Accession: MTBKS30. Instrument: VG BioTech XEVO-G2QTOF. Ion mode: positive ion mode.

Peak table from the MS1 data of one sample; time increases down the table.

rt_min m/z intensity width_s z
3.24 693.196 2.0e2 3 -
3.24 484.196 1.7e2 6 -
3.25 694.275 2.3e2 4 -
3.25 141.960 1.8e2 8 -
3.25 211.148 1.6e2 3 -
3.25 456.070 1.6e2 4 -
3.25 167.106 1.4e2 20 -
3.26 225.152 2.6e2 3 -
3.26 295.102 2.1e2 4 -
3.26 200.125 1.9e2 3 -
3.26 89.505 1.6e2 18 -
3.26 341.079 1.2e2 6 -
3.26 420.180 4.0e2 4 -
3.26 171.994 1.7e2 7 -
3.26 691.199 1.4e2 4 -
3.27 441.126 4.0e2 4 -
3.27 219.105 1.9e2 3 -
3.27 155.107 1.9e2 4 -
3.27 182.084 1.9e2 3 -
3.27 154.993 1.4e2 6 -
3.27 518.146 1.3e2 8 -
3.27 169.082 1.1e2 6 -
3.28 343.083 3.4e2 2 -
3.28 535.151 2.5e2 3 -
3.28 451.125 2.2e2 2 -
3.28 442.121 1.9e2 4 -
3.28 130.051 1.6e2 5 -
3.28 457.077 1.6e2 7 -
3.28 158.004 1.3e2 6 -
3.28 159.965 1.2e2 2 -
3.29 955.304 2.8e2 5 -
3.29 111.019 2.4e2 11 -
3.29 325.141 1.9e2 4 -
3.29 165.055 4.0e2 4 -
3.29 461.139 2.1e2 1 -
3.29 113.963 1.4e2 5 -
3.29 169.977 1.3e2 7 -
3.30 356.097 3.4e2 3 -
3.30 871.245 1.9e2 4 -
3.30 112.016 1.2e2 9 -
3.31 479.654 2.7e2 4 -
3.31 343.179 2.0e2 4 -
3.31 131.049 1.3e2 5 -
3.34 408.637 3.3e2 4 -
3.34 708.194 2.6e2 11 -
3.34 127.037 1.1e2 5 -
3.35 578.275 2.9e2 6 -
3.35 173.134 2.5e2 4 -
3.36 517.144 2.4e2 13 -
3.36 148.060 1.4e2 9 -
3.37 707.168 3.9e2 9 -
3.37 517.125 3.4e2 11 -
3.37 165.048 3.0e2 10 -
3.37 288.016 3.0e2 5 -
3.37 175.148 2.6e2 7 -
3.37 337.084 2.2e2 4 -
3.37 747.167 2.2e2 9 -
3.37 191.149 1.6e2 3 -
3.37 382.063 1.5e2 9 -
3.37 764.135 1.2e2 7 -
3.39 147.065 3.8e2 5 -
3.39 377.082 3.8e2 5 -
3.39 913.202 3.1e2 4 -
3.39 191.141 2.9e2 14 1
3.39 515.109 2.9e2 10 -
3.39 736.171 2.8e2 4 -
3.39 408.013 2.5e2 5 -
3.39 579.271 2.3e2 11 -
3.39 1118.227 2.2e2 4 1
3.39 1114.198 2.1e2 4 -
3.39 710.224 1.8e2 6 -
3.39 217.542 1.6e2 8 -
3.41 543.137 4.1e2 7 -
3.41 129.053 3.4e2 5 -
3.41 601.080 3.3e2 5 -
3.41 731.185 2.9e2 3 -
3.41 655.187 2.2e2 6 -
3.41 207.069 1.9e2 17 -
3.41 550.119 1.8e2 3 -
3.41 337.100 1.8e2 8 -
3.41 135.044 1.5e2 7 -
3.41 516.128 1.3e2 11 -
3.42 341.134 4.2e2 8 -
3.42 175.059 3.6e2 9 -
3.42 427.165 1.3e2 7 -
3.42 182.986 1.2e2 7 -
3.44 227.160 1.8e2 9 -
3.44 803.196 1.5e2 9 -
3.47 113.060 3.5e2 4 -
3.47 147.118 2.8e2 6 -
3.47 343.084 2.0e2 9 -
3.47 235.097 1.2e2 6 -
3.48 165.124 2.1e2 5 -
3.48 564.239 1.8e2 9 -
3.48 123.117 1.6e2 5 -
3.48 151.075 1.1e2 12 -
3.50 110.020 2.6e2 15 -
3.50 215.073 2.5e2 4 -
3.50 451.129 2.4e2 6 -
3.50 254.139 1.7e2 5 -
